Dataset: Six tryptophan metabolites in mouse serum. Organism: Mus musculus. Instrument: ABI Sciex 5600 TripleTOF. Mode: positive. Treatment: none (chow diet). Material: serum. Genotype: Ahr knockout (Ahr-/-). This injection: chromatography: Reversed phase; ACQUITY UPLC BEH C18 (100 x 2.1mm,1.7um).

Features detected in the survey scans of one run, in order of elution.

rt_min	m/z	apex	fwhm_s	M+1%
12.95	267.158	3.0e3	10	-
12.95	562.351	1.9e3	10	48
12.95	362.289	1.5e3	10	-
12.99	211.133	4.0e3	13	-
13.04	425.252	6.8e3	10	-
13.04	465.246	2.4e3	10	-
13.04	443.265	1.9e3	16	-
13.04	295.190	1.7e3	16	-
13.08	437.193	1.4e5	8	22
13.08	415.211	1.3e5	8	-
13.08	416.216	6.1e4	8	7
13.08	460.269	3.3e4	8	23
13.08	851.397	1.1e4	10	-
13.08	432.238	7.5e3	8	21
13.08	453.167	3.4e3	10	-
13.08	385.258	2.0e3	10	-
13.12	337.235	6.8e3	10	-
13.12	423.326	2.8e3	23	-
13.12	297.242	2.0e3	13	-
13.12	526.292	1.4e3	31	-
13.17	445.279	3.3e5	8	-
13.17	497.277	4.7e3	8	-
13.17	195.101	2.0e3	13	-
13.17	475.289	1.9e3	16	-
13.21	467.261	3.5e5	8	-
13.21	471.308	2.2e3	18	-
13.21	516.307	1.3e3	13	-
13.25	511.288	2.9e3	8	-
13.25	492.308	2.7e3	10	-
13.25	502.292	1.7e3	23	-
13.30	353.230	1.2e4	8	-
13.30	439.267	6.2e3	13	-
13.34	257.175	4.8e4	10	17
13.34	239.164	1.4e3	13	-
13.38	380.256	5.4e4	8	-
13.38	309.205	1.4e3	26	-
13.38	496.339	1.3e3	21	-
13.43	357.278	2.6e5	10	32
13.43	785.595	4.2e4	10	-
13.43	786.600	3.8e4	26	35
13.43	808.580	1.0e4	10	44
13.43	339.268	1.0e4	10	-
13.43	375.290	8.9e3	8	-
13.43	490.245	6.0e3	8	32
13.43	784.583	1.7e3	18	-
13.47	468.309	9.6e4	8	-
13.47	400.342	2.2e4	8	-
13.47	500.277	1.5e4	10	29
13.47	485.310	5.2e3	8	-
13.47	797.522	1.7e3	8	-
13.47	439.231	1.6e3	16	-
13.51	542.323	5.2e5	10	38
13.51	564.306	5.3e4	10	30
13.51	753.494	1.4e3	13	-
13.51	645.419	1.4e3	18	-
13.56	518.323	4.3e4	10	29
13.56	540.304	7.1e3	10	-
13.56	530.322	4.3e3	13	-
13.56	538.423	3.0e3	13	-
13.56	709.470	1.8e3	10	-
13.56	546.865	1.7e3	10	64
13.56	744.553	1.5e3	36	-
13.60	814.622	5.7e3	34	30
13.60	453.282	3.6e3	10	-
13.60	811.601	3.4e3	31	-
13.60	413.300	1.6e3	10	-
13.64	512.334	3.1e4	8	-
13.64	255.232	2.3e3	10	-
13.69	494.324	3.1e5	10	10
13.69	516.306	3.5e4	10	26
13.69	789.619	8.2e3	36	42
13.69	774.602	1.6e3	28	-
13.69	505.314	1.5e3	13	-
13.73	277.216	6.0e3	10	-
13.73	457.331	3.2e3	13	-
13.73	796.621	2.5e3	36	60
13.73	678.469	2.2e3	16	-
13.73	747.609	2.0e3	26	-
13.73	799.667	1.9e3	36	61
13.73	644.402	1.7e3	10	-
13.73	621.416	1.6e3	10	-
13.73	397.181	1.3e3	18	-
13.77	301.216	2.2e4	10	-
13.77	556.345	2.2e3	13	-
13.77	837.616	1.9e3	39	-
13.81	568.339	1.1e6	8	-
13.81	526.292	1.5e5	13	31
13.81	590.321	8.7e4	10	-
13.81	548.273	8.5e3	10	-
13.81	576.272	4.1e3	13	-
13.81	534.336	2.4e3	13	-
13.81	811.541	1.6e3	18	-
13.81	319.161	1.4e3	54	-
13.86	569.343	8.6e5	8	7
13.86	671.436	6.5e3	16	-
13.86	524.274	3.8e3	10	-
13.90	544.339	9.7e5	10	36
13.90	478.292	4.5e4	8	24
13.90	566.320	4.4e4	10	34
13.90	502.292	3.1e4	10	31
13.90	623.441	4.6e3	13	-
13.94	520.339	2.2e6	8	34
13.94	542.323	9.8e4	10	29
13.94	526.958	1.1e4	10	-
13.94	588.373	7.5e3	18	-
13.94	502.329	4.6e3	23	-
13.94	527.969	4.5e3	10	-
13.94	279.647	3.5e3	16	-
13.99	811.668	4.5e3	60	-
13.99	801.619	3.7e3	44	-
13.99	800.664	3.4e3	18	-
13.99	695.441	2.1e3	26	-
14.03	465.819	1.7e3	10	-
14.03	629.402	1.6e3	10	-
14.03	605.410	1.6e3	8	-
14.03	552.366	1.4e3	16	-
14.07	570.355	7.2e4	8	28
14.07	508.339	3.5e4	10	26
14.07	281.248	2.5e3	13	-
14.07	531.324	2.2e3	13	-
14.07	585.372	1.8e3	18	-
14.07	583.393	1.5e3	10	-
14.12	496.339	4.0e5	8	50
14.12	518.322	1.1e5	8	23
14.12	327.233	2.7e4	10	-
14.12	367.225	8.2e3	10	-
14.12	454.292	7.5e3	10	-
14.16	354.193	1.8e3	10	-
14.16	677.956	1.7e3	13	68
14.16	607.419	1.6e3	21	-
14.16	538.868	1.5e3	10	-
14.16	802.624	1.4e3	39	-
14.20	812.616	6.1e4	23	51
14.20	787.603	1.2e4	23	-
14.20	834.598	1.1e4	41	51
14.20	810.597	8.8e3	39	54
14.20	395.221	8.5e3	13	36
14.20	836.612	5.8e3	18	50
14.20	838.629	4.1e3	57	-
14.20	799.666	3.0e3	44	-
14.20	820.616	2.7e3	16	-
14.20	754.573	2.7e3	36	-
14.20	796.621	2.7e3	23	-
14.20	784.581	2.4e3	10	-
14.20	775.603	2.1e3	16	-
14.20	772.618	2.0e3	21	39
14.20	636.398	1.9e3	21	-
14.20	655.941	1.8e3	10	57
14.20	365.136	1.8e3	10	-
14.20	825.557	1.7e3	13	-
14.20	858.601	1.6e3	16	-
14.25	546.354	5.0e5	10	45
14.25	568.337	1.2e5	10	-
14.25	303.232	8.2e4	8	-
14.25	343.225	2.0e4	8	-
14.25	504.307	5.3e3	10	-
14.25	800.615	5.2e3	23	-
14.25	633.928	1.5e3	21	-
14.33	496.338	1.6e6	8	43
14.33	991.669	1.3e6	8	-
14.33	993.677	2.9e5	8	-
14.33	454.293	2.9e4	8	25
14.33	772.966	1.1e4	8	-
14.33	478.329	5.5e3	13	-
14.33	525.798	3.9e3	16	100
14.33	267.647	2.1e3	18	-
14.38	522.354	1.1e5	8	-
14.38	518.321	9.8e4	13	24
14.38	524.300	1.7e4	8	53
14.38	562.833	7.9e3	10	-
14.38	502.807	7.0e3	8	-
14.38	297.146	4.3e3	16	-
14.38	276.633	4.1e3	18	-
14.38	277.633	2.1e3	18	-
14.38	758.569	2.1e3	21	-
14.38	534.294	1.7e3	18	-
14.42	399.251	3.3e3	10	-
14.42	611.919	2.8e3	16	-
14.42	821.631	2.7e3	44	-
14.42	592.379	2.4e3	10	-
14.42	780.582	2.0e3	28	-
14.42	728.988	1.7e3	13	-
14.42	797.623	1.6e3	34	-
14.42	669.439	1.5e3	23	-
14.46	709.455	2.2e3	13	-
14.46	687.438	1.9e3	16	-
14.51	567.889	1.6e3	10	-
14.59	544.337	1.2e5	10	26
14.59	480.308	3.4e4	10	26
14.59	289.641	1.4e4	16	32
14.59	540.366	8.1e3	13	-
14.59	290.639	4.5e3	16	-
14.59	280.655	3.0e3	13	-
14.63	522.355	1.2e6	8	40
14.63	590.520	7.2e3	10	-
14.63	438.298	6.6e3	8	-
14.63	447.311	6.4e3	8	-
14.63	528.984	3.3e3	10	-
14.63	291.141	3.0e3	8	-
14.63	823.636	1.8e3	13	-
